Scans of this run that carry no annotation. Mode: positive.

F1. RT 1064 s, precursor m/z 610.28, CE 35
mz,intensity
195.12,18
196.15,5
236.16,9
237.29,4
365.21,12
366.20,17
368.09,11
369.17,8
397.25,73
398.31,93
435.35,4
436.20,12
437.15,12
448.15,82
449.17,100
577.24,8
578.24,34
592.17,5

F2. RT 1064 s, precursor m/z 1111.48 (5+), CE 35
mz,intensity
812.18,14
1083.69,17
1088.91,13
1312.04,13
1313.71,11
1318.67,25
1322.04,9
1352.15,14
1356.59,19
1361.09,100
1445.01,76
1445.75,52
1471.87,10
1478.13,40
1479.06,11
1863.52,9
1898.32,16
1899.23,9

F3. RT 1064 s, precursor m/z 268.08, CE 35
mz,intensity
222.10,100
249.93,71

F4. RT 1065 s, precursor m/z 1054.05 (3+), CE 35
mz,intensity
975.06,14
997.58,18
1000.30,33
1006.61,20
1007.98,19
1014.11,24
1017.78,24
1019.98,30
1021.05,19
1023.38,53
1027.00,62
1029.37,61
1032.85,100
1033.54,56
1036.42,24
1039.31,50
1444.17,19
1468.31,17

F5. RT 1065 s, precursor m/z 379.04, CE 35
mz,intensity
310.02,31
310.98,100

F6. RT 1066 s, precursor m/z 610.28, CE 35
mz,intensity
195.09,13
196.15,7
236.16,7
237.24,4
365.29,9
366.15,11
368.17,7
369.19,11
397.22,64
398.23,93
435.43,4
436.16,10
437.15,16
448.18,68
449.28,100
577.18,6
578.24,37
592.29,5

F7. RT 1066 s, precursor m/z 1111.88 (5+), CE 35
mz,intensity
1079.68,9
1083.56,25
1089.15,27
1312.02,13
1318.61,18
1329.48,15
1343.38,9
1354.41,9
1356.46,10
1361.08,100
1439.37,11
1444.99,34
1445.62,76
1446.35,22
1478.52,35
1479.45,8
1862.88,11
1898.70,10

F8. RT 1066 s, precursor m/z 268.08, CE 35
mz,intensity
222.10,100
249.97,78

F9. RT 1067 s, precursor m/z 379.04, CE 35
mz,intensity
309.99,33
310.98,100

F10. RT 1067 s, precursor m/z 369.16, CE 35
mz,intensity
182.21,100
228.17,11
242.87,21
272.17,11
279.19,18
287.74,14
295.02,14
323.27,15
327.13,28
328.57,16
336.16,10
336.85,79
345.15,12
348.02,16
351.00,57
351.81,10
354.12,13
359.56,38

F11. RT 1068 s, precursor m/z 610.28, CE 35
mz,intensity
195.14,17
196.24,5
236.21,9
237.21,3
365.18,10
366.34,12
368.15,12
369.20,8
397.20,82
398.24,81
434.26,4
435.38,4
436.18,12
437.20,9
448.18,100
449.18,75
577.22,13
578.21,23

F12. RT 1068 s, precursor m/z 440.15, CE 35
mz,intensity
422.12,100
423.14,10

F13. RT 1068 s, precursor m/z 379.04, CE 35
mz,intensity
309.99,28
310.96,100

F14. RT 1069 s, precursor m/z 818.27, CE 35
mz,intensity
379.06,15
472.12,10
572.75,32
590.16,9
665.89,31
679.77,47
680.41,16
687.38,11
722.66,13
727.73,13
736.37,66
744.26,15
777.37,20
778.01,77
786.46,100
795.47,13
801.13,30
808.37,10

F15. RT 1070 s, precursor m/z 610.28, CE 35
mz,intensity
195.14,17
196.25,5
236.19,9
237.29,4
365.18,9
366.25,12
368.32,9
369.24,10
397.23,63
398.27,99
436.21,12
437.18,10
448.20,73
449.29,100
577.27,9
578.23,32
592.33,4

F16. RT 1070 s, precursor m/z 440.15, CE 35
mz,intensity
422.11,100
423.12,9

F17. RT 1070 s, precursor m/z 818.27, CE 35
mz,intensity
308.21,7
379.05,22
472.36,7
573.15,11
633.79,7
665.92,6
679.91,67
687.61,7
730.50,7
735.46,11
736.46,63
743.40,7
764.64,8
777.81,76
786.36,100
787.07,9
799.79,7
801.04,17

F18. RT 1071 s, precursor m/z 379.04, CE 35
mz,intensity
310.15,45
311.01,100

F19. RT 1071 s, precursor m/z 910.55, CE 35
mz,intensity
265.36,5
336.44,6
548.09,28
646.95,15
730.39,24
754.42,16
774.65,20
830.47,12
855.62,15
866.17,23
867.25,100
873.12,63
890.30,25

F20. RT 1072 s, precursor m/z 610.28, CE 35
mz,intensity
195.16,13
196.29,6
236.21,9
237.28,4
365.25,6
366.27,12
368.13,8
369.23,8
397.26,58
398.22,100
436.21,8
437.13,13
448.23,56
449.28,94
577.14,4
578.26,38
592.38,7
593.29,5

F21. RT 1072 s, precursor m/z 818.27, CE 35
mz,intensity
379.17,24
472.11,7
571.40,6
572.45,12
590.37,7
642.10,7
665.73,7
679.78,53
680.43,8
687.74,17
722.28,9
736.27,59
744.31,10
764.53,6
777.65,29
778.49,10
786.50,100
801.15,18

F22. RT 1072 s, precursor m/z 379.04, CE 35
mz,intensity
310.00,30
310.95,100

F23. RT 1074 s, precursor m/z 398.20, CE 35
mz,intensity
149.19,26
183.00,59
202.05,26
219.08,100
231.08,25
259.05,28
295.11,81
296.02,29
311.95,33
352.40,54
353.76,34
354.79,27
356.45,24
366.11,34
376.15,38
380.02,90
388.03,31
388.93,52

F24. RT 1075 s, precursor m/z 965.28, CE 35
mz,intensity
363.21,35
408.22,9
422.14,10
507.45,41
759.95,21
809.39,9
812.75,27
893.10,27
905.34,28
916.46,31
928.46,60
941.99,50
943.13,100
944.06,32

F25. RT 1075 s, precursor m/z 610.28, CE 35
mz,intensity
174.21,3
195.13,16
196.15,5
236.17,8
365.14,8
366.22,14
368.17,8
369.24,9
397.15,69
398.21,100
436.20,13
437.25,8
448.17,81
449.17,97
577.19,9
578.21,36
592.24,5
593.27,4

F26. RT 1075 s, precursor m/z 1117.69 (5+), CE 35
mz,intensity
626.19,12
1089.04,28
1090.90,10
1094.54,15
1302.49,9
1318.58,14
1331.91,8
1335.63,13
1336.27,9
1343.16,15
1345.91,8
1350.26,8
1363.67,19
1367.99,100
1439.59,7
1445.09,69
1445.99,13
1478.27,41

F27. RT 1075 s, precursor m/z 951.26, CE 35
mz,intensity
301.33,7
451.39,23
497.24,10
579.42,42
627.45,16
766.61,98
789.34,19
819.33,30
852.11,6
902.24,27
902.92,40
925.73,100
929.60,95
933.52,37

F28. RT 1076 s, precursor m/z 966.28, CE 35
mz,intensity
284.21,17
441.12,7
483.60,6
615.68,8
659.14,11
677.36,4
723.91,14
804.60,51
836.43,29
839.65,10
869.37,71
899.10,8
933.04,46
937.14,11
948.75,100

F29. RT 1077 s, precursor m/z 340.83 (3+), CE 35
mz,intensity
325.60,18
331.71,5
396.85,4
402.77,3
438.44,6
447.38,4
452.13,8
452.82,3
461.35,100
475.39,8

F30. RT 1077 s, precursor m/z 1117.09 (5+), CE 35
mz,intensity
626.27,22
1094.74,40
1311.08,22
1311.88,20
1318.24,38
1335.90,31
1343.29,29
1363.24,42
1363.85,23
1367.57,81
1368.23,100
1439.59,37
1444.79,76
1445.49,77
1478.13,38
1478.75,22
1621.24,24
1898.80,25

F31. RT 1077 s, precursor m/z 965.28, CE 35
mz,intensity
574.95,10
610.38,11
630.32,19
645.56,10
803.01,34
809.48,50
947.35,7
948.51,100
949.95,21
952.04,78

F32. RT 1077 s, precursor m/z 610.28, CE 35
mz,intensity
195.12,16
196.25,6
236.18,7
237.34,5
365.24,6
366.31,15
368.13,6
369.22,8
397.25,45
398.26,100
436.12,7
437.16,10
448.23,45
449.20,96
578.27,27
592.05,6

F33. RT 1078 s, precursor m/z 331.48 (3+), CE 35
mz,intensity
306.33,8
315.62,17
316.31,34
322.32,25
396.70,10
397.33,3
402.62,3
424.41,10
438.39,12
447.36,27
452.33,6
461.35,100
475.38,27

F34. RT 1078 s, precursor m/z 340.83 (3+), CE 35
mz,intensity
325.69,20
331.63,6
438.21,6
447.44,4
452.19,5
461.40,100
475.37,10

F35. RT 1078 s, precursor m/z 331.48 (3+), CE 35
mz,intensity
306.39,13
315.95,43
316.60,9
322.32,20
396.91,12
424.30,11
438.24,7
447.15,19
447.80,6
452.66,3
461.33,100
475.39,19

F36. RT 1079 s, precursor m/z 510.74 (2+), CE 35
mz,intensity
424.21,5
429.98,6
438.37,100
447.42,3
452.15,69
452.82,23
461.34,50
487.69,13
488.39,6
496.78,4
501.81,8

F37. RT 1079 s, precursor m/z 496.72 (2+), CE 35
mz,intensity
410.17,5
410.84,3
415.88,6
424.35,100
438.31,97
447.31,53
473.76,12
474.39,5
482.96,6
487.82,10

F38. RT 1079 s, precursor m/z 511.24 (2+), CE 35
mz,intensity
424.45,8
438.39,91
439.33,7
452.39,100
453.29,7
461.44,50
462.32,4
487.98,18
496.86,5
501.89,11

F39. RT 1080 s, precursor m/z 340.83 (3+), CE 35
mz,intensity
325.50,14
326.13,5
331.66,6
396.92,3
402.78,4
438.13,5
447.37,4
452.18,7
461.39,100
475.36,10

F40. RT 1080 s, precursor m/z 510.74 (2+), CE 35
mz,intensity
424.39,7
429.97,7
438.36,100
447.34,3
452.33,96
461.19,37
461.85,14
487.90,26
496.68,4
501.80,10

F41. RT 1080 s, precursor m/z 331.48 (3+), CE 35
mz,intensity
306.33,10
315.68,17
316.32,26
322.31,19
396.68,9
424.12,10
438.43,8
447.41,25
461.37,100
475.33,22

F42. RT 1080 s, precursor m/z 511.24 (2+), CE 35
mz,intensity
424.27,7
429.91,5
438.41,100
439.26,9
447.45,3
452.38,98
453.36,6
461.40,52
462.31,5
487.75,13
488.41,6
501.62,6
502.22,4

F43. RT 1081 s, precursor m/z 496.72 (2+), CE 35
mz,intensity
410.12,5
415.84,6
424.38,100
433.16,4
438.32,88
447.38,51
473.85,26
482.95,4
487.65,8

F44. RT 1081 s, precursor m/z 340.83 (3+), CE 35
mz,intensity
292.60,5
325.69,26
331.52,5
396.78,5
402.93,5
411.97,4
438.21,6
438.87,3
447.25,3
452.19,10
452.99,3
461.39,100
462.39,3
475.18,7
475.86,6

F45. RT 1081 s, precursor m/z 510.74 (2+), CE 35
mz,intensity
424.42,8
429.84,5
438.37,100
452.21,73
452.86,19
461.28,35
461.91,13
487.72,13
488.34,7
496.74,4
502.02,7

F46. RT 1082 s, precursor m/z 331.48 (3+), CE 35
mz,intensity
306.11,8
306.81,8
316.16,67
322.35,32
396.87,16
424.21,13
424.90,3
437.31,3
438.38,11
447.24,21
447.87,6
452.51,7
461.22,100
461.82,41
475.32,32

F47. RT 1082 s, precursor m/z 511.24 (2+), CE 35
mz,intensity
424.29,5
429.92,4
438.40,98
439.26,8
452.36,100
453.26,5
461.41,47
462.27,4
487.90,21
496.91,4
501.69,10
502.40,4

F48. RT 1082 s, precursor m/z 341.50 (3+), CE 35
mz,intensity
325.53,21
331.69,10
396.91,4
402.96,3
438.43,9
447.38,3
452.44,9
461.40,100
462.32,18
475.37,10

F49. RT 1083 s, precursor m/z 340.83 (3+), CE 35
mz,intensity
301.97,3
325.64,24
331.65,8
402.96,3
438.16,7
447.35,4
452.26,10
461.36,100
475.44,8

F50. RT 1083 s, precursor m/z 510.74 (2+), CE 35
mz,intensity
424.47,11
429.68,4
438.38,100
447.19,3
452.39,88
461.39,51
487.94,21
496.94,4
501.63,6

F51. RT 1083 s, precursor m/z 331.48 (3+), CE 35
mz,intensity
306.30,10
315.53,10
316.26,38
322.32,17
396.90,10
402.92,3
424.25,7
437.47,4
438.37,11
447.20,19
447.83,6
452.36,4
461.36,100
475.23,16
475.83,3

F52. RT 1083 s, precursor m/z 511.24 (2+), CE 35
mz,intensity
424.46,8
429.98,5
438.38,95
439.26,6
452.34,100
453.29,8
461.38,57
462.32,4
487.87,23
496.71,5
501.83,15

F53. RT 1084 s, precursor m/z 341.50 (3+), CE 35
mz,intensity
325.64,23
326.28,4
331.77,9
396.82,3
438.10,5
438.87,4
447.39,3
452.13,6
452.86,5
461.38,100
462.39,12
475.33,9

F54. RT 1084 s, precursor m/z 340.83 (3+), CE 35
mz,intensity
315.89,4
325.61,22
331.69,6
438.36,8
447.49,3
452.07,6
452.70,5
461.35,100
475.37,9

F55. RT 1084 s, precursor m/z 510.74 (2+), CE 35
mz,intensity
424.34,8
429.91,5
438.36,100
447.41,4
452.15,64
452.81,20
461.21,38
461.85,12
487.73,17
488.37,4
501.85,8

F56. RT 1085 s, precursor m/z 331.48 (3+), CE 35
mz,intensity
306.36,11
315.71,16
316.36,26
322.32,19
396.83,14
424.11,12
438.05,9
447.34,30
452.45,4
461.36,100
475.18,18
475.85,6

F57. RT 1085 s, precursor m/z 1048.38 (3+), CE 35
mz,intensity
963.63,23
991.72,28
994.63,41
1000.84,38
1002.59,31
1012.87,37
1014.62,66
1018.22,91
1021.70,65
1024.21,73
1027.46,100
1028.09,84
1030.60,20
1033.84,69
1379.09,30
1436.15,39
1437.70,24
1491.40,38

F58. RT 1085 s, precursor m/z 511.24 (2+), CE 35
mz,intensity
424.37,7
429.90,3
438.39,100
439.29,6
447.38,3
452.35,95
453.27,5
461.26,35
461.98,17
487.73,14
488.48,6
496.74,4
501.93,14

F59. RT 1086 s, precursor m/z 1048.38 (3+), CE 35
mz,intensity
969.68,14
973.23,21
992.48,19
994.58,44
1000.93,13
1012.06,28
1016.05,14
1018.34,51
1021.61,31
1023.99,60
1027.63,100
1030.75,13
1033.73,58
1294.25,14
1379.23,13
1404.25,14
1436.13,20
1488.97,13

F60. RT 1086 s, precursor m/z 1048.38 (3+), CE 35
mz,intensity
930.44,19
988.34,25
993.96,29
1002.25,19
1006.42,17
1008.42,25
1014.26,42
1015.40,21
1017.78,62
1021.49,63
1023.77,55
1027.36,100
1029.81,20
1030.81,34
1033.17,37
1378.58,17
1435.85,30
1490.91,37

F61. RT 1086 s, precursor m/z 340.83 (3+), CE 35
mz,intensity
325.61,17
331.65,5
396.86,3
438.09,5
438.73,4
452.37,10
461.37,100
475.35,9

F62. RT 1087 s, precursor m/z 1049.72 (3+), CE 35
mz,intensity
970.17,14
979.74,16
988.96,18
994.70,32
1012.36,15
1014.76,14
1015.48,23
1018.20,29
1018.98,35
1022.15,35
1024.29,63
1025.24,15
1028.01,100
1033.83,18
1034.50,27
1378.99,16
1436.74,17
1492.04,14

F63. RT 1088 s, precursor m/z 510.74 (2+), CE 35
mz,intensity
424.19,6
424.85,4
429.62,4
438.35,100
452.30,97
461.23,37
461.84,17
487.78,18
488.39,7
496.79,6
501.66,6
502.30,4

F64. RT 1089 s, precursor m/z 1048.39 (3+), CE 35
mz,intensity
967.54,13
970.08,14
986.70,18
992.35,25
993.06,13
994.23,18
995.00,14
996.14,14
1002.61,18
1012.31,19
1014.77,27
1017.99,35
1021.67,31
1024.12,52
1027.60,100
1031.01,14
1033.76,41
1435.76,17

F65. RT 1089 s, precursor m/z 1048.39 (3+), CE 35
mz,intensity
940.41,12
969.13,13
992.00,12
994.34,25
1002.19,14
1012.18,14
1014.17,16
1015.46,18
1017.32,21
1017.99,17
1021.42,40
1023.59,41
1024.67,14
1027.27,100
1033.28,41
1378.25,32
1435.83,38
1490.79,16

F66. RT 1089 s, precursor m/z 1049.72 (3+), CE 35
mz,intensity
976.42,11
992.15,11
995.08,31
1001.77,12
1009.21,12
1011.64,17
1012.92,19
1014.94,23
1015.86,18
1018.18,24
1018.81,32
1022.05,40
1024.52,34
1025.36,12
1028.04,100
1031.72,19
1034.34,25
1436.88,14

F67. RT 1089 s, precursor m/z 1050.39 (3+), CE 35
mz,intensity
974.79,12
993.67,14
995.47,34
1001.95,14
1009.56,16
1012.87,11
1015.46,30
1018.95,41
1019.69,21
1022.63,38
1024.77,44
1025.66,13
1027.87,18
1028.69,100
1034.76,35
1379.76,11
1437.80,23
1492.65,13

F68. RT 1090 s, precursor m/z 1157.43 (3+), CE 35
mz,intensity
702.74,49
882.42,48
990.41,100
1052.29,89
1129.57,58

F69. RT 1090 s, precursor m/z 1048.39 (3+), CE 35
mz,intensity
967.80,10
979.42,11
994.92,24
1001.19,14
1008.42,16
1009.08,10
1011.33,12
1014.70,27
1016.56,12
1017.78,19
1018.68,15
1021.77,34
1023.97,41
1027.75,100
1030.41,12
1033.65,17
1435.98,20
1436.90,10

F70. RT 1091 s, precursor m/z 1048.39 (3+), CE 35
mz,intensity
970.41,14
972.81,16
975.07,11
988.90,13
994.21,37
1000.78,17
1008.57,22
1011.37,24
1014.09,17
1017.72,47
1021.43,32
1023.66,53
1027.24,100
1027.88,11
1033.29,18
1403.37,13
1459.73,17
1490.41,21

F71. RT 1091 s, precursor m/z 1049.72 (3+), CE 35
mz,intensity
971.68,33
989.14,25
993.07,54
994.78,47
995.52,26
1001.35,40
1012.64,39
1015.82,35
1016.58,36
1018.46,100
1019.20,32
1021.86,63
1022.62,37
1024.16,79
1027.80,83
1028.55,78
1034.22,89
1454.90,25

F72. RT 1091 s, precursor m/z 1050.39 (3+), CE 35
mz,intensity
968.14,17
989.55,21
995.25,12
995.93,22
1002.12,17
1006.05,12
1015.02,17
1015.88,19
1018.93,55
1019.72,13
1022.41,42
1024.84,45
1028.46,100
1029.24,31
1032.37,11
1034.82,45
1437.37,16
1492.40,12

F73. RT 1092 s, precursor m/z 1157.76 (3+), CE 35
mz,intensity
530.84,19
904.29,12
923.84,100
998.54,31
1318.24,14

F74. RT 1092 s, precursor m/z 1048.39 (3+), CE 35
mz,intensity
984.94,15
988.87,23
994.41,32
1014.84,31
1017.94,98
1021.65,37
1023.88,45
1024.98,16
1027.68,100
1033.44,17
1034.19,14
1262.06,17
1292.77,17
1378.64,14
1436.62,25
1459.04,14
1482.34,13
1491.16,15

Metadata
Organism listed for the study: Spinacia oleracea
Acquired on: LTQ-FT (Thermo Fisher Scientific)
Sample: cultivar: Wasesaradaakari; tissue: leaf; organism: Spinacia oleracea
Data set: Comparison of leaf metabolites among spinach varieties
